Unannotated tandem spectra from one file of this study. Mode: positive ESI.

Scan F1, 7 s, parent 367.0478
++++ (> 70 %): 239.023. +++ (30–70 %): 257.033. ++ (10–30 %): 56.966,195.033,213.044,221.012. + (≤ 10 %): 367.048.

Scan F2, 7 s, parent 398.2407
++++ (> 70 %): 398.242. ++ (10–30 %): 239.023,257.033. + (≤ 10 %): 56.966,119.086,123.042,147.044,195.033,199.074,213.044,221.012,237.008,337.160,342.344,367.049,385.060.

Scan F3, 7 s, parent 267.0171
++++ (> 70 %): 239.023,257.033. + (≤ 10 %): 56.966,84.960,195.033,209.079,213.044,221.012.

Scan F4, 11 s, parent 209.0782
++++ (> 70 %): 209.079. + (≤ 10 %): 56.966,60.969,73.921,84.960,86.097,93.071,95.086,96.097,107.086,109.101,113.047,121.102,123.081,126.128,133.941,135.081,149.097,161.204,163.112,198.995.

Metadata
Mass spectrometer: Q Exactive
Preparation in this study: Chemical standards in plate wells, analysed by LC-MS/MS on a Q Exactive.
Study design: Chemical standards on a plate were run to build reference MS/MS spectra for a GNPS library using the MSMS-Chooser workflow. These are re-run samples from plate 2 after an instrument repair. There is no biological comparison.
Run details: material: chemical standards (plate 2); run type: standard; method: Q Exactive, re-run after instrument repair
Study: MSMS-Chooser - GNPS00002 CORRECT
